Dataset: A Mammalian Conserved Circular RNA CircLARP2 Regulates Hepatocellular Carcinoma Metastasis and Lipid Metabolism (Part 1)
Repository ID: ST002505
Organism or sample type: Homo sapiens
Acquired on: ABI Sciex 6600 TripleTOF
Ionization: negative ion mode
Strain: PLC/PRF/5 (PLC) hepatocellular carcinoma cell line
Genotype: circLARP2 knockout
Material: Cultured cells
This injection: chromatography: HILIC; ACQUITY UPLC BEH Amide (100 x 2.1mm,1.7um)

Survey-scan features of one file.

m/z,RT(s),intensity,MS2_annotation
948.074,309,3.5e4,
806.043,309,2.8e4,
279.058,309,1.8e4,C10H12N2NaO6-
970.053,309,1.6e4,
1052.056,309,1.4e4,
1194.077,309,1.1e4,
374.046,309,9.1e4,
642.042,309,4.5e4,
314.022,309,2.6e4,
948.066,309,2.4e4,
304.070,310,1.3e4,
228.048,311,1.2e4,
636.042,311,9.6e3,
551.031,311,2.2e6,
633.036,311,2.1e6,
797.043,311,7.9e5,
961.049,311,3.3e5,
716.044,311,2.7e5,
388.028,311,2.4e5,
1043.054,311,2.1e5,
880.051,311,9.5e4,
469.028,312,2.1e6,
471.033,312,4.6e4,
225.023,312,1.6e4,
1125.566,312,1.6e4,
1084.057,313,2.9e4,
1166.051,313,2.4e4,
920.045,313,2.3e4,
1002.548,313,1.8e4,
961.558,313,1.4e4,
1127.057,313,1.4e4,
838.045,313,1.1e4,
657.003,313,1.9e4,
140.582,313,1.5e4,
387.025,314,3.1e6,
223.020,314,1.2e6,
879.045,314,4.9e5,
634.040,314,2.8e5,
389.031,314,5.3e4,
1067.013,314,3.2e4,
1149.014,314,2.0e4,
305.022,314,3.7e6,
985.010,314,3.7e4,
470.033,315,1.9e5,
1125.058,315,1.5e5,
799.049,315,3.9e4,
715.039,316,1.7e6,
1002.564,316,1.9e4,
920.553,316,1.5e4,
718.045,316,1.1e4,
635.040,316,6.7e4,
224.023,316,6.6e4,
1044.059,316,6.2e4,
1002.050,316,3.4e4,
881.053,316,3.3e4,
963.056,316,2.6e4,
1084.558,316,2.1e4,
1166.561,316,1.9e4,
143.020,316,1.9e4,
1043.557,316,1.7e4,
1167.069,316,1.1e4,
304.074,317,1.5e4,
986.012,320,1.2e4,
822.008,320,9.7e3,
903.009,321,4.1e4,
263.012,321,9.6e3,
280.980,323,1.8e4,
526.985,323,9.9e3,
821.004,324,4.4e4,
656.997,324,3.3e4,
739.000,325,4.3e4,
345.016,325,2.5e4,
509.022,325,1.1e4,
427.015,326,1.6e4,
574.994,326,2.7e4,
410.987,326,2.5e4,
492.989,327,1.5e4,
328.985,329,1.2e4,
416.052,331,5.3e4,
498.053,331,2.9e4,
580.062,331,2.1e4,
662.066,331,1.7e4,
170.043,331,1.9e5,
334.048,331,5.5e4,
363.075,331,5.2e4,
252.046,331,4.0e4,
212.053,331,1.2e4,
421.128,333,1.7e5,
532.157,333,9.7e4,
310.097,333,5.2e4,
392.101,333,4.6e4,
643.187,333,3.8e4,
614.163,333,3.6e4,
725.193,333,1.5e4,
754.218,333,1.0e4,
199.069,333,9.0e5,
211.001,333,6.5e4,C5H8O7P-
310.100,333,4.9e4,
463.145,333,2.5e4,
322.033,333,1.3e4,
88.040,334,5.1e5,
311.098,335,6.4e4,
400.147,335,4.7e4,
161.045,335,3.0e4,
401.143,335,9.5e3,
288.081,335,1.2e4,
394.142,335,1.0e4,
283.112,336,7.9e5,
442.168,336,1.1e5,
130.060,336,8.0e4,
436.165,336,3.2e4,
265.102,336,1.9e4,
288.079,336,1.2e4,
858.423,337,2.6e4,
152.044,337,1.2e4,
212.065,337,1.8e4,
135.029,339,1.8e4,
271.101,340,3.8e4,
239.077,341,4.9e4,C8H15O8-
358.135,341,1.2e4,C12H24NO11-
259.090,344,7.5e5,
118.050,344,5.5e5,
400.131,344,3.6e4,
541.171,344,1.2e4,
200.054,344,2.4e4,
430.155,345,3.3e5,
595.141,345,2.4e4,C20H24N10O10P-
311.097,345,2.0e4,
161.045,345,1.2e4,
281.072,345,1.0e4,
432.159,345,1.0e4,
275.067,345,9.7e3,
639.352,347,3.4e4,
386.081,348,3.4e4,
639.346,348,3.1e4,
173.093,348,2.8e4,
245.042,349,8.0e5,C6H14O8P-
152.995,349,1.0e4,
896.484,350,6.6e4,
74.024,351,3.6e5,
215.063,351,2.4e4,
290.087,352,1.5e4,C11H16NO8-
155.046,352,1.4e4,
171.039,352,9.8e3,
290.089,353,1.3e4,
203.029,353,1.0e4,
217.118,356,1.1e4,
61.988,357,1.5e4,
501.192,358,2.2e4,
195.050,360,1.3e5,
392.168,367,2.1e4,C15H26N3O9-
1054.560,369,1.8e4,
797.421,370,1.9e4,
277.085,370,1.8e4,C10H17N2O5S-
245.075,372,4.5e4,
231.059,372,2.5e4,
258.071,372,9.6e3,
361.138,373,3.5e4,
375.153,373,2.7e4,
152.995,373,1.2e4,
242.079,373,4.2e5,C7H17NO6P-
316.116,373,1.9e5,C8H20NO6P [M+CH3COO]-
78.958,373,1.8e4,
197.021,373,1.6e4,
256.095,373,1.4e4,C8H19NO6P-
171.006,374,2.6e4,
428.109,374,1.4e4,
433.193,374,1.2e4,
247.038,377,3.4e4,C8H11N2O5S-
183.041,377,1.5e4,
422.178,379,3.4e4,
378.151,379,3.4e4,
308.098,379,2.0e4,
367.104,380,1.2e5,
61.988,380,1.7e4,
309.105,380,1.2e4,
104.035,380,1.5e4,
383.110,380,1.1e4,
168.078,380,9.5e3,
534.242,380,9.4e3,
239.076,381,1.2e5,
339.087,381,4.1e4,
366.108,381,3.0e4,
131.082,381,2.6e4,C5H11N2O2-
164.038,381,1.7e4,
174.088,381,1.5e4,
177.040,381,1.1e4,
179.056,382,1.1e6,
161.045,382,8.8e4,C6H9O5-
359.122,382,2.4e4,C12H23O12-
182.021,382,1.5e4,
368.106,382,1.4e4,
368.058,382,9.3e3,
154.061,382,1.8e5,
331.111,382,1.1e4,
333.060,382,9.6e3,
391.102,383,3.1e4,
214.048,384,1.9e6,C5H13NO6P-
78.959,384,4.2e4,
140.011,384,3.3e4,
152.998,384,1.9e4,
245.113,384,1.9e4,C10H17N2O5-
467.056,385,9.4e3,
451.087,386,1.5e5,
688.130,386,2.9e4,
925.164,386,2.7e4,
218.068,386,1.9e4,C8H12NO6-
556.167,386,2.7e4,
117.019,388,8.5e4,C4H5O4-
391.100,388,3.5e4,
73.029,388,2.7e4,
408.161,388,1.8e4,
433.194,388,9.9e3,
634.070,390,2.2e4,
496.179,390,9.5e3,
131.035,392,9.6e3,
154.062,392,1.5e5,
331.113,392,4.2e4,histidine; C6H9N3O2 [2M+Na-2H]-
188.056,395,2.8e5,C7H10NO5-
170.046,395,3.2e4,
60.017,395,2.2e4,
144.066,395,1.8e4,
128.035,399,1.3e5,
445.158,399,3.3e4,
315.079,399,3.1e4,
337.062,399,1.0e4,
146.045,399,5.3e5,
102.055,399,6.3e4,
168.027,399,1.1e4,C5H7NNaO4-
343.072,400,2.0e4,
174.040,401,1.8e6,
130.050,401,1.4e5,C5H8NO3-
88.040,401,5.7e4,
114.019,401,5.2e4,
156.030,401,4.6e4,
343.076,401,2.2e4,
115.003,401,1.4e4,
371.068,401,2.1e4,
231.061,402,9.9e4,
405.161,403,1.4e4,C15H25N4O9-
261.072,405,2.0e5,
147.029,405,4.1e4,
129.019,405,2.8e4,
132.030,407,2.5e4,
335.074,407,2.4e4,
243.062,407,1.4e4,
664.117,408,4.6e4,
696.145,409,3.3e4,
435.173,410,3.5e4,C16H27N4O10-
302.099,411,5.5e4,C11H16N3O7-
428.213,411,4.1e4,
231.098,411,3.4e4,C9H15N2O5-
160.061,412,1.8e4,C6H10NO4-
217.082,412,9.6e3,C8H13N2O5-
361.173,413,1.3e4,C14H25N4O7-
225.098,414,5.3e4,C9H13N4O3-
353.059,415,1.3e5,
375.041,415,2.0e4,
307.114,418,3.9e4,C11H19N2O8-
61.988,418,1.2e4,
154.062,418,5.6e4,
492.194,420,1.8e4,
247.093,421,2.4e4,
421.157,421,3.4e4,
396.115,421,1.3e4,
396.112,422,1.2e4,
258.037,422,1.0e4,
133.014,424,2.4e4,Malic acid; C4H6O5 [M-H]-
128.035,424,1.1e4,
185.056,425,2.6e4,
132.030,425,1.6e4,
203.067,425,1.1e4,C7H11N2O5-
522.206,426,1.5e4,
129.019,427,1.6e4,
173.008,427,1.4e4,
233.078,428,3.8e4,C8H13N2O6-
478.178,429,1.7e4,C17H28N5O11-
343.091,431,4.1e4,C10H20N2O9P-
405.163,431,1.7e4,C15H25N4O9-
448.168,431,1.2e4,C16H26N5O10-
217.083,431,1.2e4,C8H13N2O5-
260.088,431,9.3e3,
229.082,432,2.6e4,
296.038,433,4.0e4,C8H14N3O5S2-
60.993,433,1.0e4,
243.027,434,1.6e5,
487.061,434,2.8e4,
808.121,435,1.2e4,
632.205,435,1.2e4,
563.034,435,1.0e4,
540.053,436,3.7e5,
340.994,436,8.9e4,
558.066,436,8.4e4,
522.041,436,7.5e4,C15H18N5O12P2-
660.009,436,9.3e3,
96.960,436,1.3e5,
79.957,436,1.4e4,
326.979,436,1.3e4,
760.068,436,1.0e4,
558.062,437,4.6e4,
662.102,437,2.7e4,
422.023,437,9.7e3,
300.041,438,2.0e4,
499.017,439,2.8e4,
333.060,440,1.8e5,
606.074,440,9.2e6,
402.994,440,6.1e5,
807.000,440,1.5e5,
482.961,440,5.9e4,
302.534,440,4.6e4,
628.056,440,3.9e4,
1010.081,440,2.5e4,
563.066,440,2.0e4,
202.070,440,1.1e4,C8H12NO5-
464.948,440,9.4e3,
709.021,441,2.6e4,
604.173,441,2.6e4,
494.045,441,1.8e4,
809.154,442,4.9e4,
238.891,442,4.5e4,
642.897,442,1.2e4,
535.038,445,1.0e5,C14H21N2O16P2-
110.986,446,1.3e4,
296.040,447,1.1e4,
617.243,447,3.0e4,
436.155,447,1.6e4,
425.079,447,1.4e4,
346.055,448,1.2e5,
189.051,448,2.3e4,
110.984,449,1.3e4,
613.139,449,2.9e5,
497.101,449,4.9e4,
482.100,449,2.9e4,
402.079,449,2.4e4,
322.042,450,7.8e4,
171.006,450,4.7e4,
462.101,450,4.1e4,
290.088,450,2.7e4,
305.045,450,2.5e4,
229.011,450,2.0e4,
603.074,451,1.6e4,
585.061,451,9.8e3,
380.013,451,9.5e3,C8H16NO12P2-
469.545,452,1.2e4,
940.097,452,1.1e4,
727.101,453,2.2e4,C21H33N2O22P2-
565.047,453,3.6e6,C15H23N2O17P2-
402.993,453,4.4e5,
482.961,453,6.5e4,
587.028,453,1.4e4,
210.025,454,2.3e4,
568.050,454,1.7e4,
96.968,455,1.4e4,
563.035,455,1.0e4,
421.062,455,1.0e4,
604.058,457,3.8e4,C17H24N3O17P2-
303.086,458,2.3e4,
229.013,459,1.4e4,
624.084,459,1.3e4,
289.067,460,1.5e4,
323.029,460,4.6e4,
271.055,460,3.1e4,
300.048,461,1.4e5,
323.026,461,4.8e4,
463.167,461,1.5e4,C17H27N4O11-
601.105,461,1.2e4,C16H31N2O18P2-
313.044,461,9.3e3,
554.123,462,1.2e4,
524.112,462,1.1e4,
378.026,462,1.0e4,
588.077,462,2.7e4,C16H24N5O15P2-
652.084,463,1.4e4,
354.063,464,2.2e4,
168.990,466,3.6e4,
449.152,467,5.5e4,
191.018,467,1.1e4,Citric acid; C6H8O7 [M-H]-
259.023,468,4.2e4,
468.031,468,9.3e3,
226.942,469,9.3e3,
427.010,470,2.1e4,
275.089,470,1.3e4,C10H15N2O7-
336.973,470,1.2e4,
166.974,470,1.9e5,
334.957,470,4.0e4,
621.039,470,2.4e4,
148.964,470,2.1e4,
261.073,470,1.3e4,C9H13N2O7-
426.022,471,9.4e4,
261.071,471,1.9e4,C9H13N2O7-
290.967,473,3.2e5,
482.102,473,1.1e5,
329.020,473,6.8e4,
458.950,473,5.3e4,
582.944,473,5.1e4,
370.933,473,1.0e4,
604.926,473,1.0e4,
184.986,473,2.7e4,
577.013,475,4.6e4,C15H19N2O18P2-
533.021,475,2.6e4,C14H19N2O16P2-
480.975,477,1.0e4,
